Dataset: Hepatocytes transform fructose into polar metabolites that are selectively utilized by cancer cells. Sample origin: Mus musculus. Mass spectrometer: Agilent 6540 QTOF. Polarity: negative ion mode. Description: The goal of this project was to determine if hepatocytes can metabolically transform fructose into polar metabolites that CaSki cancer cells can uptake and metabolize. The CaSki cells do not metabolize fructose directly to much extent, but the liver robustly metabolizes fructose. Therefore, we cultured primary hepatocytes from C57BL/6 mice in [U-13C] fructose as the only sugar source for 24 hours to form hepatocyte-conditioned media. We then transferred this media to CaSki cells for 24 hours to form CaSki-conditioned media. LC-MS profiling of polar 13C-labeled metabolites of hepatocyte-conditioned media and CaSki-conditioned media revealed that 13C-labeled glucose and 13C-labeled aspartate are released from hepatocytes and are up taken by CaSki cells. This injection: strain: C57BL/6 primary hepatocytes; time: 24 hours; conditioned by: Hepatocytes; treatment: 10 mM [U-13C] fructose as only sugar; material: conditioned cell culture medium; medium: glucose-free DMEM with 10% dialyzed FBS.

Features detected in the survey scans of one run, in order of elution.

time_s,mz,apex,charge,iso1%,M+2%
31,461.900,7.5e2,-,-,-
31,909.040,6.2e2,-,-,-
31,1090.644,5.8e2,-,-,-
32,789.736,5.7e2,-,-,-
35,350.873,1.6e3,-,-,-
35,196.870,7.1e2,-,-,-
35,666.282,6.8e2,-,-,-
35,808.067,6.1e2,-,-,-
36,878.705,9.0e2,-,-,-
36,203.860,7.3e2,-,-,-
36,1120.975,6.2e2,-,-,-
37,284.272,1.5e3,-,-,-
37,442.873,9.7e2,-,-,-
37,494.975,9.2e2,-,-,-
37,171.963,9.0e2,-,-,-
37,311.172,8.0e2,-,-,-
37,1226.601,7.4e2,-,-,-
37,825.060,7.0e2,-,-,-
37,640.783,5.7e2,-,-,-
37,1156.608,5.6e2,-,-,-
38,444.979,1.3e3,-,-,-
38,852.711,7.8e2,-,-,-
38,825.228,7.3e2,-,-,-
38,547.834,6.8e2,-,-,-
38,272.026,6.3e2,-,-,-
38,936.000,5.8e2,-,-,-
38,1001.662,5.7e2,-,-,-
39,394.980,1.8e3,-,-,-
39,346.878,1.1e3,-,-,-
39,1085.298,8.5e2,-,-,-
39,984.176,7.7e2,-,-,-
39,238.931,7.5e2,-,-,-
39,944.954,7.2e2,-,-,-
39,157.125,7.0e2,-,-,-
39,186.972,6.8e2,-,-,-
39,1125.949,6.1e2,-,-,-
39,944.359,5.9e2,-,-,-
40,296.911,1.3e3,-,-,-
40,838.058,1.0e3,-,-,-
40,1089.651,9.7e2,-,-,-
40,312.911,8.6e2,-,-,-
40,1162.620,6.9e2,-,-,-
40,949.348,6.7e2,-,-,-
41,348.392,1.0e3,-,-,-
41,111.009,8.0e2,-,-,-
41,726.750,6.7e2,-,-,-
41,979.680,6.5e2,-,-,-
41,237.937,6.2e2,-,-,-
42,117.957,7.2e2,-,-,-
42,860.386,6.4e2,-,-,-
43,160.952,1.5e3,-,-,-
43,1056.649,1.1e3,-,-,-
43,1120.633,1.0e3,-,-,-
43,628.777,7.5e2,-,-,-
43,594.960,7.5e2,-,-,-
43,237.131,7.0e2,-,-,-
43,1037.149,7.0e2,-,-,-
43,1019.992,5.8e2,-,-,-
44,123.970,1.1e3,-,-,-
44,294.184,9.2e2,-,-,-
44,1109.631,8.0e2,-,-,-
44,767.424,7.5e2,-,-,-
45,124.001,1.4e3,-,-,-
45,982.005,9.2e2,-,-,-
45,931.191,6.9e2,-,-,-
45,250.943,6.9e2,-,-,-
45,779.748,5.6e2,-,-,-
46,844.728,2.0e3,-,-,-
46,789.412,8.6e2,-,-,-
46,176.845,7.3e2,-,-,-
46,971.343,7.0e2,-,-,-
46,490.975,6.8e2,-,-,-
47,230.988,1.1e3,-,-,-
47,91.023,8.8e2,-,-,-
47,480.852,7.7e2,-,-,-
47,143.110,6.8e2,-,-,-
47,172.968,6.1e2,-,-,-
48,1077.301,8.6e2,-,-,-
48,1177.939,7.6e2,-,-,-
48,314.903,7.5e2,-,-,-
48,746.743,6.9e2,-,-,-
48,330.899,6.8e2,-,-,-
48,693.771,6.7e2,-,-,-
48,613.301,6.1e2,-,-,-
48,1006.654,5.6e2,-,-,-
49,522.809,1.1e3,-,-,-
49,914.025,8.7e2,-,-,-
49,80.012,7.7e2,-,-,-
49,825.049,7.2e2,-,-,-
49,122.002,6.9e2,-,-,-
49,134.867,6.9e2,-,-,-
49,772.747,6.1e2,-,-,-
49,878.203,6.0e2,-,-,-
50,1191.277,9.6e2,-,-,-
50,150.098,8.5e2,-,-,-
50,1090.631,7.2e2,-,-,-
51,160.950,1.5e3,-,-,-
51,966.014,1.2e3,-,-,-
51,402.881,9.2e2,-,-,-
51,825.229,7.2e2,-,-,-
52,190.948,1.8e3,-,-,-
52,686.277,7.2e2,-,-,-
52,792.254,6.5e2,-,-,-
52,860.369,6.3e2,-,-,-
52,169.101,6.1e2,-,-,-
53,123.999,1.4e3,-,-,-
53,378.888,1.1e3,-,-,-
53,348.389,8.8e2,-,-,-
53,227.206,8.8e2,-,-,-
53,143.036,7.9e2,-,-,-
53,946.665,7.7e2,-,-,-
53,442.866,7.6e2,-,-,-
53,905.702,7.2e2,-,-,-
53,280.988,6.7e2,-,-,-
53,984.686,6.7e2,-,-,-
53,547.823,6.6e2,-,-,-
53,180.993,6.1e2,-,-,-
53,900.691,6.0e2,-,-,-
54,178.845,8.9e2,-,-,-
54,732.091,7.0e2,-,-,-
54,1006.673,6.2e2,-,-,-
54,898.208,5.7e2,-,-,-
55,229.941,1.5e3,-,-,-
55,1037.660,9.8e2,-,-,-
55,135.946,9.5e2,-,-,-
55,789.405,9.1e2,-,-,-
55,121.031,8.0e2,-,-,-
55,1226.583,7.1e2,-,-,-
55,936.030,6.3e2,-,-,-
55,1109.631,5.8e2,-,-,-
55,212.835,5.5e2,-,-,-
56,444.981,1.2e3,-,-,-
56,185.974,1.1e3,-,-,-
56,174.958,1.1e3,-,-,-
56,186.973,1.0e3,-,-,-
56,196.940,9.5e2,-,-,-
56,1052.632,7.4e2,-,-,-
56,1301.562,5.6e2,-,-,-
57,401.373,9.8e2,-,-,-
57,1085.308,7.3e2,-,-,-
58,408.861,7.3e2,-,-,-
58,683.443,6.7e2,-,-,-
59,124.976,8.6e2,-,-,-
59,91.027,8.5e2,-,-,-
59,949.352,7.8e2,-,-,-
59,355.878,7.0e2,-,-,-
59,200.945,6.9e2,-,-,-
59,726.739,6.0e2,-,-,-
59,1147.943,5.9e2,-,-,-
60,238.932,7.0e2,-,-,-
61,280.138,1.8e3,2,48,-
61,250.034,1.0e3,-,-,-
61,981.993,8.5e2,-,-,-
61,142.017,6.8e2,-,-,-
62,96.981,1.3e3,-,-,-
62,230.982,1.2e3,-,-,-
62,490.293,9.3e2,-,-,-
62,426.842,9.1e2,-,-,-
62,149.005,8.1e2,-,-,-
62,312.912,6.9e2,-,-,-
62,746.752,6.8e2,-,-,-
63,862.464,9.8e2,-,-,-
63,107.937,7.6e2,-,-,-
63,480.856,6.8e2,-,-,-
64,473.283,1.7e3,-,-,-
64,381.230,1.3e3,-,-,-
64,637.296,1.2e3,-,-,-
64,721.389,1.1e3,-,-,-
64,338.911,9.6e2,-,-,-
64,281.130,9.3e2,-,-,-
64,428.842,9.0e2,-,-,-
64,938.686,7.0e2,-,-,-
64,288.896,6.6e2,-,-,-
64,699.608,5.6e2,-,-,-
65,907.543,2.0e3,-,-,-
65,248.085,1.8e3,-,-,-
65,857.528,1.5e3,1,57,-
65,397.231,1.3e3,-,-,-
65,395.394,1.1e3,-,-,-
65,883.542,1.1e3,-,-,-
65,336.908,7.2e2,-,-,-
65,272.628,7.1e2,-,-,-
65,172.972,5.9e2,-,-,-
65,1132.614,5.6e2,-,-,-
66,444.979,1.5e3,-,-,-
66,748.410,8.8e2,-,-,-
66,441.264,8.4e2,-,-,-
66,267.234,7.2e2,-,-,-
66,579.280,7.2e2,-,-,-
67,562.876,1.7e3,-,-,-
67,341.201,9.6e2,-,-,-
67,348.393,9.2e2,-,-,-
67,272.022,8.3e2,-,-,-
67,461.265,7.7e2,-,-,-
68,253.147,1.7e3,-,-,-
68,229.938,1.4e3,-,-,-
68,212.984,1.3e3,-,-,-
68,313.172,1.2e3,-,-,-
68,185.976,9.1e2,-,-,-
68,646.320,8.6e2,-,-,-
